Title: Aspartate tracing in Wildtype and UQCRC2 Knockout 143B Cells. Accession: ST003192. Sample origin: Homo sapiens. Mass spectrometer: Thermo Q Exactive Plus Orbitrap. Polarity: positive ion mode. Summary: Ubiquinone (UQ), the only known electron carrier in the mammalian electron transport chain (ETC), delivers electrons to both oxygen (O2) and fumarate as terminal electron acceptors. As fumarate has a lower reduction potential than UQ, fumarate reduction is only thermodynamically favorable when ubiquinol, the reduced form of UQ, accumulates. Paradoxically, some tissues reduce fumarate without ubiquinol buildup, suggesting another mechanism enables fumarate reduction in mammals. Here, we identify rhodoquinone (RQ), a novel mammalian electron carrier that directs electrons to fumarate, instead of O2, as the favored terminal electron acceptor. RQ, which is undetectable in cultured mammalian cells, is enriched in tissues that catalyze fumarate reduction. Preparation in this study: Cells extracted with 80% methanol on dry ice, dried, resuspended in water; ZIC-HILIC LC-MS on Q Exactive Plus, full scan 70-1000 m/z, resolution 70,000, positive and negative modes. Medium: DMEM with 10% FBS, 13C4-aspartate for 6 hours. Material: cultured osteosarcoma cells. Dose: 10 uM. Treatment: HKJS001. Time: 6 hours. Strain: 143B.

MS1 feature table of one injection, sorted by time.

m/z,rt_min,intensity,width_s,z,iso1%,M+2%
284.294,5.05,4.5e4,7,-,-,-
109.065,5.05,4.2e4,31,-,-,-
173.156,5.05,3.9e4,25,-,-,-
166.975,5.05,3.9e4,10,-,-,-
848.512,5.05,3.2e4,13,-,-,-
208.063,5.07,5.3e4,19,-,-,-
212.033,5.07,4.1e4,15,-,-,-
429.278,5.07,4.0e4,13,-,-,-
135.117,5.07,2.7e4,13,-,-,-
141.066,5.10,2.2e5,20,-,-,-
262.164,5.10,1.4e5,17,-,-,-
144.065,5.10,9.3e4,25,-,-,-
128.953,5.10,6.7e4,12,-,-,-
99.056,5.10,3.7e4,28,-,-,-
284.961,5.10,3.3e4,20,-,-,-
98.072,5.10,3.1e4,13,-,-,-
199.096,5.10,2.9e4,12,-,-,-
120.102,5.12,1.8e5,17,-,-,-
260.193,5.12,5.2e4,193,-,-,-
228.196,5.12,5.0e4,115,-,-,-
124.040,5.12,3.6e4,81,-,-,-
125.096,5.12,3.1e4,7,-,-,-
101.071,5.12,3.1e4,10,-,-,-
439.184,5.14,4.5e4,10,-,-,-
115.061,5.14,4.1e4,13,-,-,-
160.116,5.14,2.9e4,12,-,-,-
270.242,5.14,2.9e4,16,-,-,-
176.093,5.17,3.9e4,12,-,-,-
225.138,5.17,3.8e4,17,-,-,-
147.055,5.17,3.8e4,29,-,-,-
134.060,5.17,3.0e4,15,-,-,-
73.029,5.19,5.2e4,156,-,-,-
544.456,5.19,5.0e4,33,-,-,-
128.143,5.19,4.7e4,35,-,-,-
181.059,5.19,4.4e4,23,-,-,-
183.095,5.19,4.4e4,35,-,-,-
126.055,5.19,3.8e4,26,-,-,-
165.102,5.19,3.6e4,19,-,-,-
132.096,5.22,1.3e5,7,-,-,-
148.097,5.22,1.1e5,23,-,-,-
186.076,5.22,1.1e5,20,-,-,-
178.086,5.22,9.9e4,36,-,-,-
105.074,5.22,4.5e4,28,-,-,-
257.149,5.22,4.2e4,20,-,-,-
137.025,5.22,3.6e4,15,-,-,-
249.184,5.22,3.5e4,17,-,-,-
283.190,5.22,2.8e4,15,-,-,-
140.070,5.24,7.1e4,16,-,-,-
170.154,5.24,7.0e4,215,-,-,-
183.113,5.24,5.9e4,16,-,-,-
117.960,5.24,5.3e4,29,-,-,-
703.572,5.24,4.8e4,22,-,-,-
164.067,5.24,4.4e4,19,-,-,-
203.102,5.27,1.8e5,20,-,-,-
193.094,5.27,1.5e5,46,-,-,-
365.158,5.27,8.8e4,30,-,-,-
171.141,5.27,5.1e4,195,-,-,-
552.185,5.27,5.0e4,26,-,-,-
132.112,5.27,4.3e4,12,-,-,-
212.065,5.27,4.1e4,9,-,-,-
324.216,5.27,4.0e4,51,-,-,-
115.123,5.27,3.8e4,22,-,-,-
212.195,5.27,3.1e4,15,-,-,-
209.092,5.29,1.9e5,12,-,-,-
192.065,5.29,9.8e4,16,-,-,-
326.192,5.29,9.4e4,30,-,-,-
222.116,5.29,7.6e4,25,-,-,-
132.118,5.29,7.0e4,12,-,-,-
212.127,5.29,6.3e4,20,-,-,-
732.551,5.29,5.3e4,30,-,-,-
295.226,5.29,5.1e4,157,-,-,-
343.093,5.29,5.1e4,30,-,-,-
304.190,5.29,4.6e4,28,-,-,-
122.096,5.29,4.1e4,25,-,-,-
173.128,5.29,4.0e4,12,-,-,-
227.154,5.29,3.6e4,35,-,-,-
127.073,5.29,3.2e4,19,-,-,-
99.092,5.29,2.5e4,13,-,-,-
213.094,5.31,1.6e5,171,-,-,-
370.233,5.31,1.1e5,32,-,-,-
341.097,5.31,1.0e5,32,-,-,-
132.094,5.31,8.1e4,15,-,-,-
786.598,5.31,6.8e4,28,-,-,-
116.053,5.31,6.7e4,154,-,-,-
187.107,5.31,4.5e4,42,-,-,-
200.128,5.31,3.8e4,33,-,-,-
524.215,5.31,3.4e4,10,-,-,-
104.037,5.31,3.4e4,30,-,-,-
121.101,5.31,3.3e4,10,-,-,-
153.138,5.31,3.0e4,9,-,-,-
176.066,5.34,2.0e5,32,-,-,-
144.102,5.34,1.6e5,28,-,-,-
416.260,5.34,1.3e5,15,1,33,-
119.090,5.34,8.4e4,58,-,-,-
145.985,5.34,7.3e4,164,-,-,-
208.133,5.34,5.8e4,99,-,-,-
90.018,5.34,5.3e4,131,-,-,-
210.079,5.34,4.7e4,10,-,-,-
271.226,5.34,4.5e4,55,-,-,-
422.183,5.34,4.3e4,16,-,-,-
399.109,5.34,4.2e4,23,-,-,-
147.080,5.34,4.0e4,20,-,-,-
223.169,5.34,4.0e4,32,-,-,-
159.157,5.34,3.6e4,22,-,-,-
460.223,5.34,3.2e4,12,-,-,-
132.106,5.36,1.8e5,13,-,-,-
132.109,5.36,9.6e4,20,-,-,-
270.074,5.36,6.9e4,39,-,-,-
321.111,5.36,6.3e4,26,-,-,-
438.242,5.36,5.8e4,26,-,-,-
151.075,5.36,5.4e4,183,-,-,-
663.452,5.36,4.6e4,22,-,-,-
132.152,5.36,4.5e4,12,-,-,-
260.124,5.36,4.4e4,19,-,-,-
450.210,5.36,4.4e4,10,-,-,-
165.102,5.36,4.4e4,81,-,-,-
164.070,5.36,3.8e4,28,-,-,-
759.220,5.36,3.7e4,16,-,-,-
329.142,5.36,3.0e4,10,-,-,-
228.098,5.39,1.8e5,14,-,-,-
133.099,5.39,1.4e5,17,-,-,-
168.069,5.39,9.7e4,83,-,-,-
758.567,5.39,5.4e4,16,-,-,-
156.077,5.39,4.2e4,33,-,-,-
496.253,5.39,4.2e4,10,-,-,-
257.149,5.39,4.0e4,22,-,-,-
246.144,5.39,3.8e4,17,-,-,-
148.076,5.39,3.5e4,14,-,-,-
130.162,5.39,3.5e4,15,-,-,-
213.184,5.39,3.3e4,14,-,-,-
206.190,5.39,3.0e4,17,-,-,-
237.185,5.39,2.7e4,14,-,-,-
300.120,5.41,6.1e4,16,-,-,-
734.566,5.41,5.8e4,35,-,-,-
268.139,5.41,4.5e4,20,-,-,-
170.165,5.41,4.2e4,13,-,-,-
132.113,5.41,4.0e4,25,-,-,-
223.096,5.41,4.0e4,75,-,-,-
186.221,5.41,3.5e4,7,-,-,-
89.025,5.41,2.8e4,12,-,-,-
221.092,5.43,6.8e4,25,-,-,-
387.153,5.43,5.2e4,29,-,-,-
157.133,5.43,4.7e4,17,-,-,-
505.220,5.43,4.3e4,16,-,-,-
205.119,5.43,3.8e4,13,-,-,-
782.566,5.43,3.7e4,14,-,-,-
447.159,5.43,3.6e4,9,-,-,-
149.071,5.43,2.8e4,13,-,-,-
145.049,5.46,9.3e4,20,-,-,-
157.061,5.46,7.5e4,14,-,-,-
212.111,5.46,5.5e4,23,-,-,-
432.279,5.46,4.7e4,62,-,-,-
115.054,5.46,4.6e4,14,-,-,-
233.914,5.46,3.8e4,12,-,-,-
245.149,5.46,3.6e4,14,-,-,-
118.123,5.46,3.2e4,14,-,-,-
76.076,5.48,1.7e5,14,-,-,-
461.138,5.48,8.7e4,51,-,-,-
205.121,5.48,5.7e4,12,-,-,-
168.077,5.48,4.4e4,17,-,-,-
141.983,5.48,3.5e4,23,-,-,-
236.124,5.51,1.1e5,36,-,-,-
204.138,5.51,6.4e4,9,-,-,-
234.185,5.51,5.2e4,132,-,-,-
164.067,5.51,4.4e4,12,-,-,-
121.101,5.51,4.1e4,10,-,-,-
304.190,5.51,3.5e4,9,-,-,-
85.029,5.53,1.5e5,19,-,-,-
158.081,5.53,6.8e4,112,-,-,-
108.081,5.53,5.6e4,109,-,-,-
217.107,5.53,3.9e4,14,-,-,-
201.087,5.56,9.5e4,28,-,-,-
206.127,5.56,8.4e4,19,-,-,-
173.128,5.56,5.9e4,19,-,-,-
601.333,5.56,4.7e4,25,-,-,-
212.164,5.56,4.1e4,20,-,-,-
282.279,5.56,3.7e4,9,-,-,-
212.084,5.58,2.5e5,93,-,-,-
118.080,5.58,9.3e4,17,-,-,-
143.154,5.58,7.8e4,39,-,-,-
165.091,5.58,3.9e4,17,-,-,-
99.056,5.58,3.6e4,13,-,-,-
212.075,5.60,5.5e4,28,-,-,-
192.102,5.60,3.8e4,13,-,-,-
115.123,5.60,3.7e4,10,-,-,-
202.071,5.63,1.5e5,16,-,-,-
118.082,5.63,1.1e5,10,-,-,-
161.096,5.63,1.1e5,377,-,-,-
212.081,5.63,1.1e5,71,-,-,-
514.311,5.63,8.5e4,38,-,-,-
298.154,5.63,7.8e4,19,-,-,-
183.095,5.63,6.5e4,10,-,-,-
182.117,5.63,5.6e4,155,-,-,-
204.138,5.63,4.9e4,7,-,-,-
115.075,5.63,4.8e4,28,-,-,-
173.092,5.63,4.4e4,9,-,-,-
261.087,5.65,2.0e5,16,-,-,-
502.409,5.65,1.9e5,36,1,32,-
80.050,5.65,1.6e5,26,-,-,-
319.116,5.65,1.3e5,32,-,-,-
257.053,5.65,1.1e5,16,-,-,-
281.131,5.65,5.0e4,10,-,-,-
369.428,5.65,4.8e4,17,-,-,-
286.661,5.65,4.4e4,26,-,-,-
216.123,5.65,4.1e4,29,-,-,-
118.090,5.68,2.2e5,17,-,-,-
212.105,5.68,2.1e5,86,-,-,-
277.061,5.68,1.3e5,19,-,-,-
79.042,5.68,1.2e5,39,-,-,-
193.122,5.68,7.9e4,384,-,-,-
210.079,5.68,5.6e4,10,-,-,-
134.060,5.68,4.3e4,20,-,-,-
82.066,5.68,4.1e4,26,-,-,-
242.174,5.68,4.0e4,16,-,-,-
181.059,5.68,3.8e4,19,-,-,-
209.154,5.68,3.3e4,22,-,-,-
223.169,5.68,3.1e4,16,-,-,-
86.100,5.70,1.6e5,6,-,-,-
132.117,5.70,9.4e4,9,-,-,-
86.101,5.70,8.3e4,14,-,-,-
414.207,5.70,7.5e4,10,-,-,-
212.127,5.70,6.2e4,19,-,-,-
307.043,5.70,5.3e4,19,-,-,-
212.078,5.70,4.8e4,17,-,-,-
267.108,5.70,4.5e4,13,-,-,-
132.098,5.72,2.4e5,14,-,-,-
132.109,5.72,8.9e4,19,-,-,-
337.072,5.72,7.7e4,10,-,-,-
240.152,5.72,6.6e4,154,-,-,-
488.394,5.72,4.7e4,29,-,-,-
172.156,5.72,4.0e4,16,-,-,-
104.037,5.72,3.9e4,35,-,-,-
184.133,5.72,3.5e4,32,-,-,-
248.149,5.75,1.7e5,14,-,-,-
177.134,5.75,7.1e4,13,-,-,-
180.138,5.75,5.7e4,49,-,-,-
151.064,5.75,4.3e4,13,-,-,-
151.086,5.75,3.8e4,52,-,-,-
432.164,5.75,3.8e4,9,-,-,-
330.072,5.75,3.1e4,16,-,-,-
174.014,5.77,9.3e4,17,-,-,-
143.118,5.77,7.4e4,32,-,-,-
73.029,5.77,5.2e4,46,-,-,-
271.226,5.77,5.2e4,35,-,-,-
303.122,5.77,4.9e4,7,-,-,-
127.123,5.77,4.3e4,33,-,-,-
87.027,5.80,2.5e5,16,-,-,-
118.082,5.80,2.1e5,17,-,-,-
291.069,5.80,7.6e4,17,-,-,-
85.011,5.80,6.1e4,9,-,-,-
118.078,5.80,5.8e4,13,-,-,-
132.066,5.80,4.3e4,22,-,-,-
118.044,5.80,4.1e4,10,-,-,-
206.154,5.80,3.4e4,13,-,-,-
174.149,5.80,3.4e4,10,-,-,-
190.107,5.82,2.0e5,138,-,-,-
355.028,5.82,8.2e4,12,-,-,-
200.164,5.82,6.7e4,48,-,-,-
385.101,5.82,5.9e4,17,-,-,-
130.065,5.82,5.7e4,19,-,-,-
105.037,5.82,4.6e4,12,-,-,-
243.053,5.84,1.1e5,14,-,-,-
151.055,5.84,8.1e4,10,-,-,-
127.073,5.84,7.0e4,35,-,-,-
758.219,5.84,5.6e4,97,-,-,-
142.065,5.84,5.0e4,15,-,-,-
383.115,5.84,4.6e4,16,-,-,-
371.192,5.84,4.6e4,22,-,-,-
189.067,5.84,4.4e4,15,-,-,-
304.190,5.84,4.2e4,20,-,-,-
125.096,5.84,4.1e4,61,-,-,-
186.222,5.84,4.1e4,7,-,-,-
151.112,5.84,3.9e4,39,-,-,-
100.040,5.84,3.8e4,23,-,-,-
209.154,5.84,3.6e4,6,-,-,-
262.128,5.84,3.4e4,9,-,-,-
132.081,5.87,1.9e5,20,-,-,-
151.058,5.87,1.6e5,13,-,-,-
227.079,5.87,1.5e5,14,-,-,-
170.060,5.87,1.2e5,16,-,-,-
194.022,5.87,9.6e4,22,-,-,-
115.054,5.87,7.2e4,28,-,-,-
160.075,5.87,6.2e4,15,-,-,-
166.107,5.87,5.6e4,17,-,-,-
134.031,5.87,5.6e4,13,-,-,-
377.010,5.87,5.5e4,12,-,-,-
212.164,5.87,5.0e4,13,-,-,-
210.112,5.87,4.2e4,57,-,-,-
367.197,5.87,4.0e4,10,-,-,-
265.034,5.87,3.4e4,13,-,-,-
335.278,5.87,3.2e4,12,-,-,-
417.065,5.89,6.5e4,17,-,-,-
168.123,5.89,4.9e4,29,-,-,-
186.149,5.89,4.5e4,132,-,-,-
308.279,5.89,4.5e4,97,-,-,-
159.157,5.89,4.2e4,30,-,-,-
611.183,5.89,4.0e4,44,-,-,-
162.112,5.89,3.6e4,10,-,-,-
227.127,5.89,3.5e4,35,-,-,-
447.159,5.89,3.2e4,17,-,-,-
416.184,5.89,3.1e4,7,-,-,-
129.066,5.92,9.3e4,22,-,-,-
164.092,5.92,6.7e4,19,-,-,-
188.062,5.92,6.7e4,9,-,-,-
143.081,5.92,4.9e4,26,-,-,-
200.143,5.92,4.3e4,62,-,-,-
201.112,5.92,3.8e4,42,-,-,-
227.043,5.92,3.8e4,9,-,-,-
215.128,5.92,3.8e4,17,-,-,-
201.123,5.92,3.3e4,15,-,-,-
213.054,5.94,5.4e4,16,-,-,-
544.456,5.94,5.0e4,45,-,-,-
261.121,5.94,4.2e4,10,-,-,-
268.092,5.94,4.0e4,10,-,-,-
126.066,5.94,4.0e4,38,-,-,-
214.180,5.94,3.9e4,13,-,-,-
143.073,5.94,3.8e4,12,-,-,-
185.082,5.94,3.7e4,45,-,-,-
663.452,5.94,3.0e4,33,-,-,-
172.060,5.97,2.3e5,17,-,-,-
249.061,5.97,1.3e5,17,-,-,-
178.086,5.97,1.1e5,19,-,-,-
171.076,5.97,6.8e4,19,-,-,-
119.069,5.97,5.5e4,16,-,-,-
168.138,5.97,5.4e4,190,-,-,-
137.025,5.97,3.8e4,19,-,-,-
205.107,5.97,3.4e4,15,-,-,-
245.149,5.97,2.7e4,10,-,-,-
211.069,5.99,2.2e5,15,-,-,-
208.133,5.99,5.9e4,131,-,-,-
222.148,5.99,5.2e4,121,-,-,-
246.108,6.01,6.3e4,15,-,-,-
131.053,6.01,5.1e4,36,-,-,-
90.055,6.01,4.2e4,7,-,-,-
256.175,6.01,4.2e4,62,-,-,-
151.086,6.01,3.6e4,31,-,-,-
186.221,6.01,3.2e4,10,-,-,-
282.119,6.06,1.9e5,17,-,-,-
138.055,6.06,1.3e5,25,-,-,-
212.081,6.06,6.5e4,15,-,-,-
295.226,6.06,4.8e4,71,-,-,-
163.123,6.06,3.0e4,15,-,-,-
147.055,6.06,2.8e4,9,-,-,-
178.159,6.06,2.5e4,10,-,-,-
124.041,6.09,6.9e4,44,-,-,-
176.037,6.09,6.8e4,15,-,-,-
227.063,6.09,6.3e4,17,-,-,-
280.090,6.09,4.7e4,17,-,-,-
127.112,6.09,2.8e4,9,-,-,-
258.108,6.11,2.4e5,16,-,-,-
157.133,6.11,5.7e4,128,-,-,-
226.107,6.11,3.7e4,19,-,-,-
458.383,6.11,3.7e4,23,-,-,-
205.118,6.14,5.4e4,19,-,-,-
148.060,6.14,5.2e4,15,-,-,-
212.112,6.14,4.8e4,17,-,-,-
158.027,6.14,3.8e4,12,-,-,-
206.154,6.14,3.6e4,25,-,-,-
286.958,6.14,3.4e4,26,-,-,-
141.102,6.14,3.4e4,15,-,-,-
119.016,6.14,3.4e4,7,-,-,-
186.076,6.14,3.2e4,13,-,-,-
170.117,6.16,8.7e4,55,-,-,-
242.175,6.16,4.6e4,28,-,-,-
75.094,6.16,4.4e4,41,-,-,-
241.081,6.16,4.2e4,13,-,-,-
123.117,6.16,3.2e4,26,-,-,-
209.153,6.16,2.9e4,12,-,-,-
255.195,6.16,2.6e4,6,-,-,-
216.157,6.18,2.4e5,9,-,-,-
112.051,6.18,1.7e5,17,-,-,-
192.024,6.18,7.4e4,17,-,-,-
244.189,6.18,7.2e4,36,-,-,-
121.040,6.18,6.8e4,19,-,-,-
231.133,6.18,4.2e4,31,-,-,-
95.049,6.18,4.2e4,36,-,-,-
335.278,6.18,4.0e4,44,-,-,-
276.119,6.18,3.8e4,13,-,-,-
204.134,6.18,3.7e4,13,-,-,-
124.052,6.18,3.1e4,10,-,-,-
89.108,6.18,2.7e4,13,-,-,-
228.098,6.21,4.1e4,12,-,-,-
206.190,6.21,3.5e4,17,-,-,-
213.112,6.21,3.4e4,39,-,-,-
216.123,6.21,3.4e4,13,-,-,-
164.136,6.21,3.2e4,20,-,-,-
255.231,6.21,3.1e4,15,-,-,-
266.074,6.21,3.1e4,10,-,-,-
275.090,6.23,7.6e4,25,-,-,-
144.927,6.23,4.8e4,20,-,-,-
166.975,6.23,3.9e4,20,-,-,-
274.057,6.23,3.8e4,16,-,-,-
177.091,6.23,3.7e4,22,-,-,-
185.128,6.23,3.1e4,12,-,-,-
122.071,6.26,3.7e4,13,-,-,-
201.123,6.26,2.8e4,12,-,-,-
127.075,6.26,2.6e4,10,-,-,-
128.954,6.28,8.6e4,25,-,-,-
219.185,6.28,6.5e4,118,-,-,-
157.061,6.28,5.4e4,19,-,-,-
